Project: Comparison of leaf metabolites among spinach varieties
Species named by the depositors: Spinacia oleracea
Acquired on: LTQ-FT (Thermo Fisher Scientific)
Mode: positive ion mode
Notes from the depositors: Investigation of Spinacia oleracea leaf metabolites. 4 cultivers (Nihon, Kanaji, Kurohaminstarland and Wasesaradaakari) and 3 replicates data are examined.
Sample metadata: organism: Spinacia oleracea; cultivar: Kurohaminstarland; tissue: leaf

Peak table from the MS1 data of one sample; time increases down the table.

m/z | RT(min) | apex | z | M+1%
1101.551 | 35.95 | 2.0e4 | - | -
1101.801 | 35.95 | 1.1e4 | - | -
379.787 | 35.95 | 8.4e3 | - | -
659.363 | 35.98 | 2.4e4 | - | -
1102.053 | 35.98 | 1.1e4 | - | -
380.023 | 35.98 | 6.9e3 | - | -
377.041 | 36.01 | 4.3e4 | - | -
266.232 | 36.01 | 3.6e4 | - | -
610.210 | 36.01 | 8.4e3 | - | -
810.933 | 36.01 | 7.9e3 | - | -
249.206 | 36.07 | 1.7e4 | - | -
188.019 | 36.10 | 8.4e3 | - | -
857.526 | 36.10 | 6.1e3 | - | -
267.234 | 36.13 | 5.7e3 | - | -
540.934 | 36.13 | 5.1e3 | - | -
610.265 | 36.13 | 4.8e3 | - | -
143.118 | 36.16 | 7.0e3 | - | -
915.602 | 36.16 | 6.6e3 | - | -
377.031 | 36.16 | 4.4e3 | - | -
541.615 | 36.19 | 9.4e3 | - | -
1133.738 | 36.19 | 8.2e3 | - | -
1103.701 | 36.19 | 6.5e3 | - | -
236.184 | 36.22 | 3.5e4 | - | -
551.350 | 36.22 | 1.0e4 | - | -
742.537 | 36.22 | 8.1e3 | - | -
609.299 | 36.22 | 7.4e3 | - | -
391.284 | 36.25 | 1.1e4 | - | -
280.248 | 36.28 | 2.3e4 | - | -
810.933 | 36.28 | 9.2e3 | - | -
235.165 | 36.28 | 8.9e3 | - | -
762.210 | 36.30 | 3.3e4 | 1 | 44
995.452 | 36.30 | 2.0e4 | - | -
621.353 | 36.30 | 1.9e4 | - | -
376.042 | 36.30 | 1.7e4 | - | -
609.264 | 36.30 | 1.2e4 | - | -
381.035 | 36.30 | 1.1e4 | - | -
840.500 | 36.30 | 1.1e4 | - | -
294.264 | 36.30 | 1.1e4 | - | -
382.029 | 36.30 | 8.7e3 | - | -
418.222 | 36.33 | 3.0e4 | - | -
142.097 | 36.33 | 2.2e4 | - | -
387.171 | 36.33 | 8.5e3 | - | -
540.620 | 36.33 | 6.1e3 | - | -
324.207 | 36.36 | 6.5e3 | - | -
934.757 | 36.39 | 1.2e4 | - | -
189.018 | 36.39 | 4.3e3 | - | -
1232.352 | 36.42 | 4.2e4 | 3 | 185
249.206 | 36.42 | 2.3e4 | - | -
570.325 | 36.42 | 7.6e3 | - | -
379.290 | 36.45 | 7.9e3 | - | -
810.433 | 36.48 | 1.0e4 | - | -
553.261 | 36.48 | 7.2e3 | - | -
1232.613 | 36.48 | 6.5e3 | - | -
236.184 | 36.51 | 3.1e4 | - | -
126.542 | 36.56 | 3.4e4 | - | -
504.316 | 36.56 | 2.6e4 | - | -
487.289 | 36.56 | 2.2e4 | - | -
376.029 | 36.56 | 2.1e4 | - | -
380.023 | 36.56 | 8.1e3 | - | -
861.358 | 36.59 | 3.1e4 | 1 | 55
758.552 | 36.59 | 2.1e4 | - | -
1495.701 | 36.59 | 2.1e4 | - | -
394.326 | 36.59 | 1.7e4 | - | -
253.079 | 36.62 | 1.3e4 | - | -
509.286 | 36.62 | 1.2e4 | - | -
188.019 | 36.62 | 1.0e4 | - | -
142.097 | 36.64 | 2.1e4 | - | -
266.232 | 36.67 | 4.2e4 | 1 | 14
541.281 | 36.67 | 2.4e4 | - | -
1123.675 | 36.70 | 4.0e4 | - | -
810.934 | 36.70 | 9.0e3 | - | -
235.165 | 36.72 | 8.1e3 | - | -
610.263 | 36.77 | 4.1e3 | - | -
469.353 | 36.80 | 3.8e4 | - | -
236.184 | 36.80 | 3.2e4 | - | -
376.042 | 36.83 | 1.8e4 | - | -
541.615 | 36.83 | 8.6e3 | - | -
740.495 | 36.83 | 4.3e3 | - | -
476.277 | 36.86 | 2.3e4 | 1 | 41
224.185 | 36.86 | 8.2e3 | - | -
1140.654 | 36.91 | 1.5e4 | - | -
188.019 | 36.91 | 1.0e4 | - | -
551.350 | 36.91 | 7.9e3 | - | -
608.267 | 36.91 | 7.7e3 | - | -
189.017 | 36.91 | 5.9e3 | - | -
810.900 | 36.94 | 1.6e4 | - | -
469.359 | 36.97 | 4.8e3 | - | -
1133.737 | 36.99 | 5.3e3 | - | -
266.232 | 37.02 | 3.9e4 | - | -
1118.659 | 37.02 | 6.0e3 | - | -
381.035 | 37.10 | 1.0e4 | - | -
236.184 | 37.13 | 3.3e4 | - | -
609.299 | 37.13 | 8.9e3 | - | -
254.089 | 37.13 | 6.1e3 | - | -
142.097 | 37.16 | 2.0e4 | - | -
599.395 | 37.16 | 1.0e4 | - | -
591.497 | 37.16 | 6.8e3 | - | -
379.038 | 37.18 | 2.8e4 | - | -
811.918 | 37.21 | 2.5e4 | - | -
376.029 | 37.21 | 1.8e4 | - | -
742.537 | 37.24 | 6.9e3 | - | -
236.184 | 37.27 | 3.6e4 | - | -
378.031 | 37.27 | 2.3e4 | - | -
1120.727 | 37.27 | 1.4e4 | - | -
609.262 | 37.27 | 1.2e4 | - | -
824.405 | 37.27 | 9.6e3 | - | -
750.505 | 37.27 | 5.6e3 | - | -
540.600 | 37.30 | 5.7e3 | 3 | 119
379.779 | 37.30 | 5.3e3 | - | -
807.379 | 37.33 | 8.7e3 | - | -
224.185 | 37.33 | 8.5e3 | - | -
189.017 | 37.39 | 5.3e3 | - | -
476.277 | 37.41 | 3.7e4 | - | -
553.261 | 37.41 | 8.7e3 | - | -
235.165 | 37.41 | 7.6e3 | - | -
540.620 | 37.41 | 5.6e3 | - | -
249.206 | 37.44 | 1.3e4 | - | -
280.248 | 37.44 | 9.8e3 | - | -
753.549 | 37.44 | 6.1e3 | - | -
615.403 | 37.47 | 4.1e4 | 1 | 46
379.038 | 37.47 | 2.9e4 | - | -
398.761 | 37.47 | 9.9e3 | - | -
621.281 | 37.47 | 7.1e3 | - | -
759.601 | 37.47 | 4.5e3 | - | -
759.589 | 37.50 | 1.0e4 | - | -
380.037 | 37.50 | 5.5e3 | - | -
758.552 | 37.56 | 2.1e4 | - | -
379.787 | 37.56 | 1.0e4 | - | -
266.232 | 37.59 | 4.0e4 | - | -
843.453 | 37.59 | 1.4e4 | 1 | 54
609.260 | 37.59 | 1.3e4 | - | -
610.210 | 37.59 | 1.1e4 | - | -
612.207 | 37.62 | 1.4e4 | - | -
609.264 | 37.62 | 1.4e4 | - | -
380.023 | 37.62 | 5.9e3 | - | -
297.075 | 37.64 | 3.8e4 | - | -
723.515 | 37.64 | 5.6e3 | - | -
253.086 | 37.67 | 2.5e4 | - | -
740.493 | 37.67 | 6.2e3 | - | -
377.037 | 37.67 | 6.0e3 | - | -
143.118 | 37.70 | 7.8e3 | - | -
142.097 | 37.72 | 2.0e4 | - | -
1495.680 | 37.75 | 1.1e4 | - | -
818.411 | 37.75 | 8.3e3 | - | -
1103.699 | 37.78 | 9.7e3 | - | -
736.506 | 37.78 | 5.0e3 | - | -
811.381 | 37.81 | 8.5e3 | - | -
738.496 | 37.81 | 7.4e3 | - | -
188.019 | 37.84 | 9.6e3 | - | -
760.559 | 37.84 | 6.4e3 | - | -
540.600 | 37.87 | 6.9e3 | - | -
405.208 | 37.90 | 5.6e3 | - | -
623.277 | 37.96 | 1.0e4 | - | -
553.260 | 37.98 | 9.7e3 | - | -
142.097 | 38.01 | 2.0e4 | - | -
188.019 | 38.01 | 9.3e3 | - | -
359.076 | 38.04 | 1.0e4 | - | -
723.514 | 38.04 | 7.9e3 | - | -
754.537 | 38.04 | 6.9e3 | - | -
236.184 | 38.07 | 3.4e4 | - | -
742.536 | 38.07 | 8.4e3 | - | -
377.041 | 38.13 | 4.2e4 | 1 | 20
377.037 | 38.21 | 6.9e3 | - | -
540.620 | 38.21 | 6.5e3 | - | -
812.418 | 38.24 | 8.6e3 | - | -
621.252 | 38.24 | 6.9e3 | - | -
266.232 | 38.27 | 3.3e4 | - | -
379.038 | 38.27 | 3.2e4 | - | -
599.409 | 38.27 | 1.2e4 | - | -
189.018 | 38.27 | 6.8e3 | - | -
810.447 | 38.27 | 5.9e3 | - | -
249.206 | 38.30 | 1.5e4 | - | -
540.594 | 38.32 | 4.3e3 | - | -
188.019 | 38.35 | 7.8e3 | - | -
750.505 | 38.38 | 6.8e3 | - | -
622.273 | 38.41 | 4.2e4 | - | -
249.206 | 38.41 | 1.1e4 | - | -
236.184 | 38.43 | 4.1e4 | - | -
253.086 | 38.43 | 1.8e4 | - | -
733.556 | 38.43 | 7.9e3 | - | -
540.600 | 38.43 | 5.9e3 | - | -
740.539 | 38.43 | 5.1e3 | - | -
398.761 | 38.46 | 1.1e4 | - | -
198.185 | 38.46 | 8.7e3 | - | -
541.281 | 38.49 | 2.2e4 | - | -
810.432 | 38.49 | 8.5e3 | - | -
235.165 | 38.49 | 7.6e3 | - | -
253.086 | 38.52 | 1.6e4 | - | -
405.209 | 38.52 | 5.2e3 | - | -
609.263 | 38.55 | 1.1e4 | - | -
615.404 | 38.55 | 8.9e3 | - | -
1366.843 | 38.55 | 8.3e3 | - | -
142.097 | 38.58 | 2.1e4 | - | -
741.525 | 38.61 | 2.1e4 | - | -
382.029 | 38.61 | 1.2e4 | - | -
839.459 | 38.61 | 6.1e3 | - | -
253.086 | 38.64 | 1.4e4 | - | -
188.019 | 38.64 | 8.6e3 | - | -
1125.682 | 38.64 | 7.3e3 | - | -
622.254 | 38.64 | 5.0e3 | - | -
